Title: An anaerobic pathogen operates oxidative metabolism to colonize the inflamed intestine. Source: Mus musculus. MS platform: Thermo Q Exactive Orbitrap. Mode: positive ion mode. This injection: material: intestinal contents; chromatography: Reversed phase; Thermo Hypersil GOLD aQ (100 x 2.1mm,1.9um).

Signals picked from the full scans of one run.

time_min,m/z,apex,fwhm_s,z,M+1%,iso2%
1.09,337.160,1.5e6,3,-,-,-
1.09,291.130,1.2e6,2,-,-,-
1.09,186.076,1.2e6,3,-,-,-
1.09,143.082,1.1e6,3,-,-,-
1.09,238.092,8.2e5,3,-,-,-
1.09,377.130,6.6e6,6,1,17,7
1.09,314.109,3.3e6,3,1,16,-
1.09,357.152,1.6e6,2,-,-,-
1.09,201.087,1.4e6,4,-,-,-
1.09,373.172,1.3e6,6,-,-,-
1.09,174.113,9.0e5,3,-,-,-
1.10,176.092,6.4e6,3,1,8,-
1.10,313.114,3.5e6,3,1,13,16
1.10,140.071,3.3e6,2,-,-,-
1.10,236.149,2.4e6,3,-,-,-
1.10,173.092,1.2e6,3,-,-,-
1.10,379.146,1.1e6,3,-,-,-
1.10,288.083,8.1e5,8,-,-,-
1.10,158.081,8.0e5,9,-,-,-
1.10,432.136,7.7e5,6,-,-,-
1.10,112.050,8.6e6,3,1,6,-
1.10,131.118,6.2e6,2,1,7,-
1.10,508.225,3.8e6,3,1,20,-
1.10,138.055,3.2e6,3,-,-,-
1.10,318.130,3.1e6,4,1,16,-
1.10,434.152,2.9e6,5,1,17,-
1.10,258.145,2.9e6,3,1,15,-
1.10,448.167,2.2e6,6,1,19,-
1.10,487.178,1.8e6,2,-,-,-
1.10,175.108,1.8e6,5,-,-,-
1.10,330.117,1.7e6,4,-,-,-
1.10,216.098,1.4e6,6,-,-,-
1.10,230.096,1.2e6,3,-,-,-
1.10,190.144,9.4e5,2,-,-,-
1.10,300.129,8.9e5,6,-,-,-
1.10,659.226,7.9e5,3,-,-,-
1.11,238.038,4.5e6,5,-,-,-
1.11,229.118,3.9e6,3,1,15,-
1.11,217.118,1.6e6,3,-,-,-
1.11,436.167,1.4e6,4,-,-,-
1.11,356.181,1.3e6,3,-,-,-
1.11,114.091,1.2e6,2,-,-,-
1.11,224.059,8.3e5,4,-,-,-
1.11,339.176,3.3e6,2,1,15,-
1.11,242.113,2.0e6,6,-,-,-
1.11,464.162,1.3e6,6,-,-,-
1.11,379.182,1.2e6,4,-,-,-
1.11,420.172,1.2e6,5,-,-,-
1.11,430.193,9.5e5,3,-,-,-
1.11,381.151,9.2e5,3,-,-,-
1.11,232.129,8.7e5,3,-,-,-
1.11,202.082,6.4e6,3,1,8,-
1.11,104.071,3.0e6,6,-,-,-
1.11,144.102,2.5e6,3,-,-,-
1.11,341.182,2.1e6,3,-,-,-
1.11,74.096,2.0e6,3,-,-,-
1.11,255.145,1.1e6,2,-,-,-
1.11,344.156,9.6e5,4,-,-,-
1.12,212.103,3.4e6,4,1,10,-
1.12,334.161,2.4e6,4,-,-,-
1.12,383.229,2.1e6,2,-,-,-
1.12,176.128,1.6e6,3,-,-,-
1.12,83.050,1.3e6,2,-,-,-
1.12,261.200,9.9e5,3,-,-,-
1.12,170.092,9.0e5,3,-,-,-
1.12,274.140,8.1e5,6,-,-,-
1.12,187.071,3.4e6,3,-,-,-
1.12,124.039,2.6e6,3,-,-,-
1.12,269.161,1.1e6,3,-,-,-
1.12,192.118,1.0e6,2,-,-,-
1.12,465.146,9.1e5,4,-,-,-
1.12,305.145,8.6e5,8,-,-,-
1.13,263.124,5.0e6,3,1,10,-
1.13,147.113,3.5e6,4,-,-,-
1.13,160.133,1.9e6,3,-,-,-
1.13,286.140,1.6e6,5,-,-,-
1.13,360.104,1.4e6,3,-,-,-
1.13,565.246,1.2e6,3,1,32,-
1.13,245.113,1.1e6,6,-,-,-
1.13,136.062,1.0e6,3,-,-,-
1.13,551.194,8.7e5,4,-,-,-
1.13,158.092,8.3e5,3,-,-,-
1.13,152.057,3.7e6,3,-,-,-
1.13,277.103,3.1e6,6,-,-,-
1.13,268.104,2.5e6,3,-,-,-
1.13,278.123,2.0e6,5,-,-,-
1.13,302.098,1.6e6,7,-,-,-
1.13,154.098,1.4e6,2,-,-,-
1.13,492.193,1.3e6,6,1,21,-
1.13,294.118,1.1e6,4,-,-,-
1.13,241.130,1.0e6,3,-,-,-
1.13,330.093,8.9e5,2,-,-,-
1.13,417.187,8.9e5,2,-,-,-
1.14,128.071,7.6e6,3,1,8,-
1.14,370.136,4.6e6,3,1,14,-
1.14,184.072,3.3e6,3,-,-,-
1.14,263.107,1.4e6,7,-,-,-
1.14,230.077,1.1e6,3,-,-,-
1.14,327.112,1.1e6,3,-,-,-
1.14,260.088,1.1e6,4,-,-,-
1.14,259.104,8.9e5,4,-,-,-
1.14,184.061,8.9e5,4,-,-,-
1.14,130.602,5.8e6,4,-,-,-
1.14,187.108,5.5e6,3,1,9,-
1.14,231.170,7.5e5,3,-,-,-
1.15,123.055,6.6e6,2,1,7,-
1.15,407.141,4.2e6,5,1,19,-
1.15,305.134,3.7e6,4,-,-,-
1.15,307.150,3.6e6,3,1,17,-
1.15,336.140,2.9e6,3,1,17,-
1.15,435.136,1.8e6,4,1,24,-
1.15,246.181,1.7e6,2,-,-,-
1.15,432.172,1.6e6,3,-,-,-
1.15,252.171,1.6e6,3,-,-,-
1.15,228.098,1.6e6,3,-,-,-
1.15,345.104,1.2e6,3,-,-,-
1.15,564.214,1.2e6,3,-,-,-
1.15,282.119,1.1e6,2,-,-,-
1.15,173.129,1.0e6,2,-,-,-
1.15,323.181,9.5e5,2,-,-,-
1.15,217.130,8.5e6,2,1,7,-
1.15,260.197,7.2e6,4,-,-,-
1.15,391.146,5.6e6,7,1,17,-
1.15,277.139,3.9e6,2,1,11,-
1.15,520.188,1.8e6,3,1,21,-
1.15,206.102,1.6e6,5,-,-,-
1.15,506.173,1.5e6,4,-,-,-
1.15,86.097,1.3e6,4,-,-,-
1.15,374.203,1.1e6,2,-,-,-
1.15,245.077,4.4e6,3,1,11,-
1.15,246.145,2.3e6,2,-,-,-
1.15,131.104,8.0e5,4,-,-,-
1.16,306.129,6.5e6,2,1,13,-
1.16,255.134,3.4e6,2,1,14,-
1.16,260.160,2.9e6,2,1,12,-
1.16,368.155,2.2e6,3,1,17,-
1.16,190.107,1.5e6,7,-,-,-
1.16,282.064,1.2e6,3,-,-,-
1.16,493.141,1.1e6,3,-,-,-
1.16,358.135,1.0e6,9,-,-,-
1.16,105.068,9.4e5,2,-,-,-
1.16,292.103,8.9e5,3,-,-,-
1.16,386.166,8.7e5,3,-,-,-
1.16,286.151,7.8e5,2,-,-,-
1.16,189.123,6.5e6,2,-,-,-
1.16,364.135,4.1e6,3,1,11,-
1.16,421.156,4.0e6,2,1,16,-
1.16,186.087,3.7e6,4,-,-,-
1.16,446.152,3.6e6,2,1,16,-
1.16,288.203,3.0e6,2,-,-,-
1.16,331.161,2.8e6,4,1,10,-
1.16,308.170,2.7e6,2,-,-,-
1.16,363.151,2.6e6,6,-,-,-
1.16,144.605,2.3e6,2,-,-,-
1.16,233.113,2.2e6,4,-,-,-
1.16,102.091,1.7e6,6,-,-,-
1.16,405.161,1.4e6,3,-,-,-
1.16,462.183,1.4e6,3,-,-,-
1.16,393.161,1.4e6,3,1,25,-
1.16,359.192,1.3e6,3,-,-,-
1.16,203.139,1.3e6,2,-,-,-
1.16,180.100,1.1e6,2,-,-,-
1.16,370.197,1.1e6,2,-,-,-
1.16,258.108,1.1e6,6,-,-,-
1.16,535.200,8.1e5,3,-,-,-
1.16,343.161,7.4e5,2,-,-,-
1.17,219.134,5.3e6,2,1,10,-
1.17,276.119,5.0e6,3,1,10,-
1.17,507.157,4.7e6,2,1,19,-
1.17,301.151,4.6e6,3,1,13,-
1.17,146.092,3.3e6,2,-,-,-
1.17,274.103,2.6e6,3,1,12,-
1.17,275.124,2.6e6,2,1,12,19
1.17,230.114,2.6e6,2,1,10,-
1.17,203.103,2.5e6,2,-,-,-
1.17,478.178,2.3e6,3,1,20,-
1.17,449.151,2.2e6,3,1,16,-
1.17,169.036,1.6e6,2,-,-,-
1.17,347.156,1.5e6,2,-,-,-
1.17,290.135,1.5e6,3,-,-,-
1.17,264.108,1.4e6,6,-,-,-
1.17,345.177,1.4e6,2,-,-,-
1.17,359.120,1.0e6,4,-,-,-
1.17,275.135,9.3e5,2,-,-,-
1.17,173.092,4.4e6,2,1,8,-
1.17,130.098,3.8e6,2,-,-,-
1.17,190.119,1.2e6,2,-,-,-
1.17,302.135,8.7e5,3,-,-,-
1.17,301.114,8.3e5,9,-,-,-
1.18,130.086,7.2e6,3,1,7,-
1.18,162.076,5.0e6,3,1,8,-
1.18,145.134,4.0e6,2,-,-,-
1.18,156.066,3.1e6,2,1,8,-
1.18,261.144,9.5e5,3,-,-,-
1.18,479.162,8.7e5,5,-,-,-
1.18,188.116,7.6e5,2,-,-,-
1.18,119.090,8.4e6,2,1,8,-
1.18,280.139,1.7e6,3,1,17,-
1.18,303.155,1.7e6,3,1,20,-
1.18,244.129,1.4e6,3,-,-,-
